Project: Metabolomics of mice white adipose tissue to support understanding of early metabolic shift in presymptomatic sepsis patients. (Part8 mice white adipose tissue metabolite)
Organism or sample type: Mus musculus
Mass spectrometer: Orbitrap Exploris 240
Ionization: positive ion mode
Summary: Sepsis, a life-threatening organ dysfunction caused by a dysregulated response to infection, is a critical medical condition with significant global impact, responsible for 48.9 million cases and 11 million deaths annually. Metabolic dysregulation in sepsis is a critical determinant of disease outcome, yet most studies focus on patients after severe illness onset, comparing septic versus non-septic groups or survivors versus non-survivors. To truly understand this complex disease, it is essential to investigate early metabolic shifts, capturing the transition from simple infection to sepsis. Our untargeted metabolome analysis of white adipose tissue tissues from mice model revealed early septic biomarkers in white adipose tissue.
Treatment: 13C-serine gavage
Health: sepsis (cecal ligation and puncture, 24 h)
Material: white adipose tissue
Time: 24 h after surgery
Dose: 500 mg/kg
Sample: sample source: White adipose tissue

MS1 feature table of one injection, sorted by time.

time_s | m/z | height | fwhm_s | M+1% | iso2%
618 | 361.222 | 6.6e4 | 24 | - | -
618 | 283.263 | 3.9e5 | 156 | 22 | -
618 | 305.269 | 1.5e5 | 3 | - | -
618 | 311.295 | 1.5e5 | 7 | - | -
618 | 137.096 | 9.1e4 | 84 | - | -
618 | 678.480 | 8.2e4 | 5 | - | -
618 | 187.133 | 8.1e4 | 13 | - | -
618 | 491.309 | 7.6e4 | 11 | - | -
618 | 154.123 | 7.5e4 | 19 | - | -
618 | 246.862 | 6.8e4 | 24 | - | -
618 | 213.185 | 6.7e4 | 5 | - | -
619 | 325.235 | 1.9e5 | 5 | - | -
619 | 527.403 | 1.7e5 | 16 | 61 | -
619 | 135.080 | 8.5e4 | 15 | - | -
619 | 481.817 | 8.1e4 | 7 | - | -
619 | 300.290 | 7.7e4 | 11 | - | -
619 | 634.452 | 6.9e4 | 4 | - | -
619 | 507.793 | 6.9e4 | 9 | - | -
619 | 303.253 | 6.8e4 | 6 | - | -
620 | 495.224 | 7.8e4 | 57 | - | -
620 | 315.134 | 7.3e4 | 11 | - | -
620 | 415.211 | 6.7e4 | 20 | - | -
620 | 287.269 | 6.5e4 | 11 | - | -
620 | 331.889 | 6.3e4 | 7 | - | -
620 | 590.426 | 8.2e4 | 6 | - | -
620 | 804.489 | 7.8e4 | 26 | - | -
621 | 544.340 | 1.6e5 | 5 | - | -
621 | 370.295 | 1.3e5 | 9 | - | -
621 | 399.272 | 8.4e4 | 6 | - | -
621 | 237.221 | 7.9e4 | 13 | - | -
621 | 125.032 | 7.6e4 | 16 | - | -
621 | 253.143 | 7.0e4 | 15 | - | -
622 | 422.311 | 9.3e4 | 17 | - | -
622 | 291.195 | 8.0e4 | 11 | - | -
622 | 414.321 | 6.8e4 | 7 | - | -
622 | 440.268 | 6.4e4 | 7 | - | -
622 | 414.270 | 6.0e4 | 7 | - | -
622 | 556.442 | 7.5e4 | 8 | - | -
623 | 521.829 | 8.7e4 | 29 | - | -
624 | 327.078 | 8.3e4 | 75 | - | -
624 | 183.174 | 8.0e4 | 40 | - | -
624 | 127.112 | 1.1e5 | 59 | - | -
624 | 548.452 | 8.1e4 | 33 | - | -
624 | 103.050 | 6.9e4 | 11 | - | -
624 | 679.341 | 6.4e4 | 16 | - | -
625 | 168.102 | 6.5e4 | 14 | - | -
626 | 463.342 | 9.3e4 | 4 | - | -
626 | 458.348 | 8.4e4 | 5 | - | -
626 | 239.201 | 6.1e4 | 5 | - | -
626 | 513.322 | 9.1e4 | 11 | - | -
626 | 467.301 | 7.8e4 | 5 | - | -
626 | 479.371 | 7.7e4 | 18 | - | -
626 | 97.101 | 7.5e4 | 20 | - | -
626 | 267.231 | 6.3e4 | 16 | - | -
627 | 600.698 | 8.7e4 | 54 | - | -
627 | 215.126 | 8.1e4 | 38 | - | -
627 | 193.143 | 8.0e4 | 32 | - | -
627 | 174.962 | 7.8e4 | 9 | - | -
627 | 136.990 | 7.4e4 | 25 | - | -
627 | 200.164 | 6.6e4 | 11 | - | -
627 | 96.044 | 6.6e4 | 16 | - | -
627 | 257.248 | 6.5e4 | 11 | - | -
628 | 471.236 | 6.1e5 | 5 | 23 | -
628 | 449.254 | 3.8e5 | 4 | 28 | -
628 | 487.210 | 2.6e5 | 5 | - | -
628 | 355.070 | 1.0e5 | 3 | - | -
628 | 631.393 | 9.9e4 | 13 | - | -
628 | 296.899 | 8.9e4 | 29 | - | -
628 | 619.528 | 8.3e4 | 15 | - | -
628 | 359.243 | 6.9e4 | 15 | - | -
628 | 285.206 | 6.5e4 | 11 | - | -
628 | 197.117 | 6.5e4 | 14 | - | -
628 | 364.342 | 6.4e5 | 5 | 23 | -
628 | 444.299 | 4.1e5 | 4 | - | -
628 | 347.316 | 2.0e5 | 4 | - | -
628 | 255.158 | 7.9e4 | 15 | - | -
628 | 615.455 | 6.4e4 | 4 | - | -
629 | 403.127 | 1.5e5 | 5 | - | -
629 | 143.070 | 6.1e4 | 14 | - | -
630 | 505.390 | 1.4e5 | 17 | 66 | -
630 | 380.337 | 7.5e4 | 13 | - | -
630 | 522.754 | 6.7e4 | 5 | - | -
630 | 776.573 | 1.1e5 | 8 | - | -
630 | 183.138 | 8.1e4 | 18 | - | -
630 | 624.236 | 7.3e4 | 7 | - | -
630 | 135.102 | 7.3e4 | 9 | - | -
630 | 183.174 | 7.3e4 | 7 | - | -
630 | 399.347 | 6.8e4 | 16 | - | -
631 | 228.232 | 4.1e5 | 7 | - | -
631 | 163.075 | 7.7e4 | 5 | - | -
631 | 85.101 | 7.5e4 | 13 | - | -
631 | 103.075 | 7.3e4 | 18 | - | -
631 | 733.551 | 6.8e4 | 3 | - | -
631 | 150.112 | 6.0e4 | 10 | - | -
632 | 347.125 | 7.0e4 | 7 | - | -
632 | 688.521 | 2.7e5 | 6 | 37 | -
632 | 314.268 | 1.9e5 | 5 | - | -
632 | 649.303 | 8.6e4 | 26 | - | -
632 | 482.405 | 7.7e4 | 20 | - | -
632 | 172.170 | 7.4e4 | 14 | - | -
